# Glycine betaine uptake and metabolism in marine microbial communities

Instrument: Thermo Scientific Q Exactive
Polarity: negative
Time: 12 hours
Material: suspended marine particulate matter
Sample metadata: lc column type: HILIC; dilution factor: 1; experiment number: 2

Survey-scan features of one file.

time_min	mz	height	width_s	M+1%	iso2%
9.49	145.051	5.8e5	25	-	-
9.49	65.013	2.5e5	18	-	-
9.49	138.066	1.0e5	7	-	-
9.51	226.869	8.3e4	24	-	-
9.52	130.924	9.8e4	18	-	-
9.52	61.999	5.9e4	5	-	-
9.54	246.057	2.3e5	45	-	-
9.54	127.075	1.2e5	13	-	-
9.54	217.108	9.1e4	10	-	-
9.54	138.859	6.0e4	30	-	-
9.54	228.070	5.2e4	15	-	-
9.56	60.870	2.7e5	13	-	-
9.56	412.148	1.0e5	9	-	-
9.57	171.066	3.7e5	15	-	-
9.57	60.967	1.5e5	8	-	-
9.57	93.008	1.1e5	12	-	-
9.59	61.983	7.3e4	12	-	-
9.59	179.034	6.3e4	9	-	-
9.59	60.978	5.9e4	12	-	-
9.59	141.001	4.6e4	6	-	-
9.60	146.071	7.0e4	23	-	-
9.60	157.036	5.2e4	11	-	-
9.62	114.055	6.6e4	15	-	-
9.62	121.099	5.4e4	9	-	-
9.62	164.035	4.4e4	8	-	-
9.63	172.007	3.7e4	10	-	-
9.65	145.051	4.7e5	17	-	-
9.65	66.009	1.7e5	7	-	-
9.65	96.976	1.0e5	19	-	-
9.65	228.866	8.3e4	23	-	-
9.65	116.024	8.2e4	7	-	-
9.65	179.860	4.7e4	8	-	-
9.65	104.024	3.8e4	6	-	-
9.65	200.093	3.8e4	11	-	-
9.66	74.939	1.7e5	17	-	-
9.66	142.972	1.6e5	16	-	-
9.66	195.976	1.4e5	14	-	-
9.66	87.971	1.2e5	19	-	-
9.66	89.968	9.6e4	13	-	-
9.66	96.961	9.2e4	8	-	-
9.66	99.969	6.5e4	19	-	-
9.66	144.969	6.2e4	14	-	-
9.66	123.948	4.9e4	7	-	-
9.66	199.170	3.6e4	8	-	-
9.68	193.979	9.8e4	8	-	-
9.69	140.975	1.4e5	18	-	-
9.69	210.899	9.1e4	34	-	-
9.69	121.040	7.2e4	13	-	-
9.69	197.973	6.8e4	19	-	-
9.69	184.062	6.7e4	12	-	-
9.69	80.024	6.0e4	7	-	-
9.69	162.982	5.0e4	19	-	-
9.69	185.082	4.5e4	10	-	-
9.71	184.007	2.4e5	61	-	-
9.71	187.062	7.4e4	13	-	-
9.74	112.984	2.4e5	48	-	-
9.76	112.998	2.8e5	39	-	-
9.76	117.018	1.4e5	34	-	-
9.76	144.056	8.5e4	14	-	-
9.76	100.970	4.1e4	9	-	-
9.77	60.982	6.3e5	5	-	-
9.77	148.863	4.3e5	7	-	-
9.77	288.877	1.8e5	51	-	-
9.77	72.992	1.0e5	40	-	-
9.77	152.001	6.5e4	5	-	-
9.77	110.933	6.1e4	6	-	-
9.79	204.825	1.4e5	5	-	-
9.79	210.842	1.3e5	5	-	-
9.79	346.892	1.2e5	6	-	-
9.79	128.034	6.2e4	9	-	-
9.79	87.019	5.0e4	10	-	-
9.80	134.883	4.9e5	7	-	-
9.80	110.925	3.3e5	11	-	-
9.80	262.784	2.3e5	5	-	-
9.80	152.883	2.3e5	6	-	-
9.80	112.922	2.3e5	21	-	-
9.80	126.903	2.1e5	35	-	-
9.80	88.003	1.8e5	45	-	-
9.80	268.801	1.7e5	5	-	-
9.80	264.781	1.6e5	6	-	-
9.80	260.787	1.5e5	4	-	-
9.80	202.828	1.4e5	5	-	-
9.80	266.804	1.3e5	4	-	-
9.80	182.856	7.5e4	6	-	-
9.80	152.871	7.0e4	11	-	-
9.80	99.019	6.9e4	7	-	-
9.80	111.019	6.1e4	23	-	-
9.82	187.097	4.5e5	11	14	-
9.82	150.886	1.8e5	7	-	-
9.82	270.798	1.4e5	4	-	-
9.82	208.934	9.0e4	9	-	-
9.83	159.905	2.9e5	4	-	-
9.83	170.833	2.7e5	8	-	-
9.83	166.036	1.9e5	14	-	-
9.83	128.900	1.8e5	43	-	-
9.83	162.842	1.7e5	6	-	-
9.83	74.961	1.4e5	10	-	-
9.83	108.936	1.3e5	46	-	-
9.83	114.901	7.2e4	24	-	-
9.85	167.836	5.8e5	6	-	-
9.85	60.870	4.8e5	8	-	-
9.85	171.831	4.0e5	5	-	-
9.85	130.040	3.1e5	9	-	-
9.85	168.836	2.6e5	7	-	-
9.85	175.062	2.2e5	7	-	-
9.85	172.830	2.0e5	6	-	-
9.85	189.077	1.6e5	8	-	-
9.85	147.067	1.5e5	8	-	-
9.87	61.027	2.8e5	17	-	-
9.87	210.059	1.7e5	49	-	-
9.88	118.040	2.4e5	11	-	-
9.88	161.046	1.0e5	9	-	-
9.90	65.013	4.5e5	7	-	-
9.90	61.004	3.2e5	9	-	-
9.90	111.055	2.1e5	7	-	-
9.90	138.066	2.1e5	10	-	-
9.90	124.051	1.9e5	6	-	-
9.90	123.055	1.7e5	8	-	-
9.90	180.066	1.2e5	11	-	-
9.90	202.073	1.1e5	9	-	-
9.90	127.896	1.0e5	9	-	-
9.91	275.075	3.6e5	13	-	-
9.91	256.236	1.7e5	11	-	-
9.91	129.055	1.2e5	15	-	-
9.93	114.935	2.3e5	35	-	-
9.93	63.999	1.5e5	13	-	-
9.94	101.060	2.4e5	78	-	-
9.94	72.008	1.1e5	20	-	-
9.96	60.870	6.4e5	5	-	-
9.96	125.899	2.0e5	19	-	-
9.96	129.091	1.3e5	27	-	-
9.96	316.089	1.2e5	6	-	-
9.96	166.957	1.0e5	17	-	-
9.98	143.070	8.4e4	7	-	-
9.99	123.901	4.8e5	60	-	-
9.99	101.023	1.5e5	25	-	-
9.99	141.000	1.4e5	23	-	-
9.99	171.138	1.3e5	24	-	-
9.99	275.063	1.2e5	6	-	-
10.01	60.957	3.1e5	25	-	-
10.01	128.034	8.8e4	6	-	-
10.04	61.036	2.9e5	27	-	-
10.04	214.933	1.5e5	12	-	-
10.04	75.993	1.5e5	8	-	-
10.04	328.879	1.2e5	17	-	-
10.04	247.912	1.1e5	7	-	-
10.10	60.967	2.3e5	17	-	-
10.10	414.164	1.7e5	13	-	-
10.12	129.018	5.5e5	11	-	-
10.12	61.002	5.2e5	5	-	-
10.12	61.006	2.9e5	9	-	-
10.12	60.979	2.2e5	38	-	-
10.12	256.236	1.4e5	8	-	-
10.14	122.035	3.3e5	4	-	-
10.14	335.050	2.9e5	8	-	-
10.14	186.078	2.4e5	24	-	-
10.14	187.097	1.4e5	20	-	-
10.14	161.045	1.3e5	10	-	-
10.14	125.035	9.8e4	6	-	-
10.15	60.870	5.7e5	10	-	-
10.15	71.013	5.5e5	19	-	-
10.15	85.028	2.5e5	26	-	-
10.15	189.003	2.3e5	10	-	-
10.15	182.031	2.2e5	11	-	-
10.15	227.959	1.4e5	13	-	-
10.15	312.902	1.0e5	9	-	-
10.17	159.067	2.9e5	13	-	-
10.17	107.024	2.0e5	14	-	-
10.17	202.073	1.6e5	8	-	-
10.17	184.062	1.0e5	8	-	-
10.18	76.990	1.1e5	11	-	-
10.18	284.268	8.2e4	12	-	-
10.20	146.071	1.8e5	8	-	-
10.20	199.170	1.3e5	24	-	-
10.20	201.077	1.0e5	7	-	-
10.21	116.933	2.0e5	12	-	-
10.23	87.008	1.7e5	56	-	-
10.23	188.954	1.3e5	18	-	-
10.23	94.992	9.5e4	8	-	-
10.24	91.029	6.1e5	8	-	-
10.24	65.013	4.6e5	9	-	-
10.24	134.035	3.8e5	11	-	-
10.24	131.035	3.8e5	12	-	-
10.24	157.051	3.6e5	13	-	-
10.24	148.051	3.5e5	15	-	-
10.24	120.056	3.5e5	13	-	-
10.24	121.051	3.3e5	7	-	-
10.24	130.040	2.8e5	14	-	-
10.24	133.051	2.7e5	15	-	-
10.24	147.067	2.3e5	11	-	-
10.24	93.008	1.6e5	8	-	-
10.24	177.077	1.5e5	12	-	-
10.24	78.918	1.4e5	8	-	-
10.24	187.062	1.3e5	9	-	-
10.24	74.023	1.3e5	7	-	-
10.26	92.024	5.0e5	4	-	-
10.26	68.013	4.9e5	5	-	-
10.26	82.029	4.4e5	6	-	-
10.26	150.066	3.8e5	5	-	-
10.26	136.051	3.6e5	7	-	-
10.26	163.062	3.5e5	5	-	-
10.26	82.040	3.5e5	18	-	-
10.26	111.055	2.9e5	10	-	-
10.26	81.045	2.9e5	6	-	-
10.26	124.051	2.4e5	6	-	-
10.26	95.024	2.4e5	5	-	-
10.26	175.062	2.3e5	11	-	-
10.26	189.077	2.1e5	13	-	-
10.26	110.035	2.0e5	14	-	-
10.26	162.067	2.0e5	10	-	-
10.26	173.082	1.8e5	10	-	-
10.26	108.019	1.5e5	7	-	-
10.26	114.019	1.4e5	30	-	-
10.26	293.176	1.2e5	21	-	-
10.26	146.024	1.1e5	14	-	-
10.26	96.008	9.1e4	15	-	-
10.27	346.872	3.0e5	5	-	-
10.27	348.870	2.5e5	4	-	-
10.27	257.939	1.2e5	9	-	-
10.27	134.894	1.1e5	13	-	-
10.29	60.980	3.3e5	17	-	-
10.29	136.032	1.0e5	9	-	-
10.30	199.170	1.3e5	11	-	-
10.30	216.970	1.2e5	13	-	-
10.30	157.012	8.8e4	17	-	-
10.32	60.957	2.1e5	7	-	-
10.32	166.957	1.4e5	12	-	-
10.33	167.012	2.7e5	35	-	-
10.33	92.049	1.3e5	19	-	-
10.33	203.092	1.2e5	10	-	-
10.35	166.054	5.4e5	72	-	-
10.35	210.953	1.1e5	7	-	-
10.37	141.001	1.3e5	12	-	-
10.37	94.992	1.1e5	10	-	-
10.37	256.911	9.5e4	10	-	-
10.38	328.879	1.3e5	18	-	-
10.38	256.236	1.2e5	9	-	-
10.40	283.264	4.3e5	86	-	-
10.40	76.990	1.6e5	7	-	-
10.40	238.948	1.1e5	6	-	-
10.43	61.998	2.0e5	20	-	-
10.43	114.019	1.1e5	7	-	-
10.47	275.075	2.3e5	11	-	-
10.47	132.983	1.7e5	24	-	-
10.47	247.912	1.1e5	10	-	-
10.50	60.870	6.2e5	4	-	-
10.50	138.019	1.0e5	6	-	-
10.52	114.935	3.2e5	40	-	-
10.52	138.066	1.4e5	14	-	-
10.53	162.067	1.9e5	9	-	-
10.53	254.096	1.3e5	11	-	-
10.55	148.051	3.8e5	7	-	-
10.55	131.035	3.7e5	6	-	-
10.55	249.970	1.4e5	71	-	-
10.56	159.067	3.4e5	11	-	-
10.56	122.035	3.1e5	7	-	-
10.56	133.051	2.5e5	13	-	-
10.56	124.051	2.4e5	16	-	-
10.56	149.046	1.5e5	9	-	-
10.56	144.056	1.2e5	10	-	-
10.56	146.024	1.1e5	16	-	-
10.58	214.933	1.6e5	21	-	-
10.58	312.902	1.3e5	14	-	-
10.58	213.087	8.5e4	7	-	-
10.59	245.043	6.4e5	12	-	-
10.59	96.008	1.3e5	7	-	-
10.59	166.957	1.0e5	5	-	-
10.61	61.998	2.2e5	13	-	-
10.61	88.003	1.1e5	4	-	-
10.61	166.022	8.6e4	8	-	-
10.64	61.004	4.6e5	7	-	-
10.64	173.081	2.4e5	11	-	-
10.66	346.872	3.8e5	7	-	-
10.66	120.056	3.2e5	7	-	-
10.66	348.870	2.0e5	6	-	-
10.66	189.077	1.4e5	11	-	-
10.72	61.027	3.7e5	28	-	-
10.72	134.972	1.4e5	8	-	-
10.73	173.957	4.1e5	10	-	-
10.73	232.925	3.1e5	10	-	-
10.73	208.934	2.3e5	13	-	-
10.73	155.946	1.5e5	9	-	-
10.73	238.949	1.3e5	10	-	-
10.73	76.990	1.2e5	17	-	-
10.75	210.931	1.2e5	8	-	-
10.75	88.003	1.1e5	11	-	-
10.76	95.979	4.9e5	20	-	-
10.76	96.976	3.5e5	18	-	-
10.76	293.176	1.2e5	8	-	-
10.76	92.049	9.6e4	6	-	-
10.78	337.906	5.3e5	72	-	-
10.78	134.960	2.7e5	7	-	-
10.78	174.954	2.5e5	8	-	-
10.78	327.120	1.2e5	6	-	-
10.78	89.023	1.1e5	16	-	-
10.78	147.029	1.1e5	12	-	-
10.78	160.061	9.4e4	6	-	-
10.78	78.966	9.3e4	11	-	-
10.79	194.905	4.5e5	15	-	-
10.79	118.040	3.7e5	5	-	-
10.79	122.035	2.4e5	22	-	-
10.79	187.062	2.2e5	4	-	-
10.79	194.939	2.0e5	16	-	-
10.79	61.006	2.0e5	7	-	-
10.79	198.078	1.7e5	16	-	-
10.79	182.955	8.2e4	7	-	-
10.81	161.045	1.6e5	28	-	-
10.81	150.937	1.3e5	17	-	-
10.81	199.170	1.1e5	10	-	-
10.82	256.890	1.2e5	21	-	-
10.84	147.067	1.6e5	15	-	-
10.84	99.019	1.6e5	10	-	-
10.84	177.077	1.4e5	10	-	-
10.84	164.035	1.2e5	10	-	-
10.84	124.051	1.2e5	9	-	-
10.84	111.055	1.1e5	12	-	-
10.86	195.051	1.6e5	7	-	-
10.89	256.236	1.4e5	28	-	-
10.90	61.004	5.1e5	5	-	-
10.90	61.027	2.5e5	9	-	-
10.90	60.980	2.5e5	30	-	-
10.90	78.918	1.3e5	14	-	-
10.94	118.050	1.5e5	12	-	-
10.97	174.077	4.2e5	12	-	-
11.02	61.027	3.2e5	20	-	-
11.02	114.935	2.8e5	18	-	-
11.02	138.019	1.2e5	18	-	-
11.02	74.023	1.2e5	15	-	-
11.02	141.001	9.1e4	8	-	-
11.03	60.957	3.1e5	7	-	-
11.03	126.002	2.1e5	16	-	-
11.03	79.956	1.6e5	11	-	-
11.05	227.956	1.8e5	47	-	-
11.05	111.055	1.5e5	16	-	-
11.05	129.091	1.2e5	10	-	-
11.05	92.049	1.0e5	14	-	-
11.06	92.024	6.2e5	4	-	-
11.06	136.051	5.4e5	5	-	-
11.06	65.013	5.4e5	9	-	-
11.06	130.040	5.3e5	5	-	-
11.06	148.051	5.1e5	5	-	-
11.06	171.067	5.1e5	5	-	-
11.06	118.040	5.0e5	8	-	-
11.06	163.062	4.9e5	6	-	-
11.06	120.056	4.8e5	5	-	-
11.06	134.035	4.2e5	6	-	-
11.06	159.067	3.9e5	6	-	-
11.06	186.078	3.6e5	8	-	-
11.06	81.045	3.5e5	9	-	-
11.06	150.066	3.5e5	6	-	-
11.06	121.051	3.4e5	6	-	-
11.06	133.051	3.4e5	5	-	-
11.06	147.067	3.3e5	6	-	-
11.06	175.062	3.1e5	7	-	-
11.06	144.056	3.1e5	9	-	-
11.06	82.040	3.0e5	12	-	-
11.06	124.051	2.8e5	16	-	-
11.06	189.077	2.8e5	4	-	-
11.06	172.062	2.3e5	6	-	-
11.06	110.035	2.3e5	4	-	-
11.06	162.067	2.2e5	7	-	-
11.06	161.046	2.2e5	5	-	-
11.06	95.024	2.1e5	8	-	-
11.06	87.008	1.8e5	60	-	-
11.06	97.040	1.8e5	6	-	-
11.06	146.072	1.6e5	11	-	-
11.06	177.078	1.6e5	6	-	-
11.06	125.035	1.5e5	7	-	-
11.06	121.040	1.5e5	7	-	-
11.06	100.039	1.3e5	13	-	-
11.08	157.051	4.4e5	7	-	-
11.08	105.045	4.0e5	8	-	-
11.08	123.055	2.7e5	22	-	-
11.08	130.027	2.0e5	11	-	-
11.08	187.062	1.7e5	12	-	-
11.08	256.891	1.3e5	10	-	-
11.14	256.911	1.5e5	7	-	-
11.14	244.904	1.5e5	12	-	-
11.14	238.949	1.4e5	18	-	-
11.16	114.935	1.9e5	6	-	-
11.16	166.957	1.5e5	63	-	-
11.16	128.034	1.3e5	20	-	-
11.19	146.024	1.2e5	27	-	-
11.19	346.877	9.0e4	12	-	-
11.22	91.021	2.5e5	112	-	-
11.22	60.974	1.3e5	10	-	-
11.22	114.019	1.3e5	18	-	-
11.26	114.935	2.1e5	6	-	-
11.26	110.035	1.3e5	8	-	-
11.29	91.058	5.3e5	11	-	-
11.29	222.915	4.7e5	41	-	-
11.29	88.039	3.2e5	11	-	-
11.29	404.559	1.2e5	5	-	-
11.30	131.035	5.6e5	5	-	-
11.30	162.067	1.6e5	8	-	-
11.30	63.999	1.4e5	18	-	-
11.30	112.985	1.4e5	38	-	-
11.30	97.040	1.0e5	8	-	-
11.32	60.978	2.0e5	17	-	-
11.32	256.236	9.5e4	11	-	-
